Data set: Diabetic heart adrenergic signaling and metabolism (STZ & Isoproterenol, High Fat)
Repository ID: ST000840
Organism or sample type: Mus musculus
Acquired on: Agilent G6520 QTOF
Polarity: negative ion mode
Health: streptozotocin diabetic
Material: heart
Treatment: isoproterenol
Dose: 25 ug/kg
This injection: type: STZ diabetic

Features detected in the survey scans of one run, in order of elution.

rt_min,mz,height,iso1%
10.41,326.745,2.0e3,-
10.41,560.570,1.8e3,-
10.41,444.657,1.7e3,-
10.41,208.923,1.7e3,-
10.41,174.075,1.5e3,-
10.41,562.568,1.4e3,-
10.41,703.467,1.3e3,-
10.41,446.654,1.1e3,-
10.41,210.922,9.4e2,-
10.41,649.436,9.1e2,-
10.41,257.912,8.2e2,-
10.42,195.034,3.0e3,-
10.42,304.084,2.4e3,21
10.42,272.783,2.1e3,-
10.42,328.741,2.0e3,-
10.42,160.053,1.9e3,-
10.42,210.831,1.8e3,-
10.42,202.097,1.7e3,-
10.42,254.024,1.5e3,-
10.42,701.168,1.4e3,47
10.42,217.107,1.2e3,-
10.42,330.739,1.1e3,-
10.42,146.053,1.1e3,-
10.42,335.078,1.1e3,-
10.42,217.020,1.0e3,-
10.42,913.538,9.0e2,-
10.42,987.445,8.0e2,91
10.44,469.083,1.9e3,-
10.44,283.060,1.7e3,-
10.44,929.492,1.4e3,-
10.44,395.085,1.4e3,-
10.44,144.038,1.3e3,-
10.44,253.037,1.3e3,-
10.44,1001.433,1.2e3,64
10.44,425.093,9.2e2,-
10.44,162.830,9.1e2,-
10.46,283.055,1.7e3,-
10.46,164.028,9.9e2,-
10.46,195.800,8.4e2,-
10.47,270.964,3.9e3,-
10.47,248.826,1.2e3,-
10.47,248.961,8.0e2,-
10.49,256.839,3.2e3,-
10.49,314.796,1.3e3,-
10.49,260.832,1.1e3,-
10.49,125.003,9.2e2,-
10.49,503.156,8.4e2,-
10.51,198.882,3.1e3,-
10.51,258.836,2.8e3,-
10.51,256.223,1.2e3,-
10.51,181.000,9.9e2,-
10.52,200.880,2.5e3,-
10.52,306.841,1.8e3,-
10.52,204.957,9.8e2,-
10.52,177.033,8.1e2,-
10.52,296.833,8.1e2,-
10.54,228.920,3.2e3,-
10.54,410.805,1.6e3,-
10.54,400.851,1.3e3,-
10.54,344.833,1.3e3,-
10.54,458.806,9.0e2,-
10.54,402.795,8.8e2,-
10.56,180.917,3.0e3,-
10.56,238.873,2.8e3,-
10.56,294.890,2.6e3,-
10.56,162.951,1.7e3,-
10.56,240.870,1.6e3,-
10.56,202.041,1.1e3,-
10.56,288.876,1.1e3,-
10.56,231.055,1.1e3,-
10.56,334.882,1.0e3,-
10.56,412.801,9.4e2,-
10.56,468.762,9.1e2,-
10.56,130.078,8.7e2,-
10.57,304.844,2.4e3,-
10.57,352.848,2.2e3,-
10.57,392.839,1.3e3,-
10.57,164.968,1.2e3,-
10.57,354.843,8.0e2,-
10.59,216.961,3.3e3,-
10.59,286.878,2.5e3,-
10.59,248.883,1.9e3,-
10.59,182.914,1.2e3,-
10.59,346.832,1.0e3,-
10.60,208.950,1.6e3,-
10.60,214.946,1.1e3,-
10.60,117.020,1.0e3,-
10.60,404.791,9.4e2,-
10.62,206.983,1.3e3,-
10.62,232.990,1.2e3,-
10.62,344.836,1.2e3,-
10.62,256.950,1.2e3,-
10.62,166.943,1.1e3,-
10.62,280.968,9.5e2,-
10.64,168.956,2.2e3,-
10.64,236.013,1.0e3,-
10.64,335.019,8.4e2,-
10.65,244.989,1.9e3,-
10.65,190.984,1.8e3,-
10.65,397.057,1.7e3,-
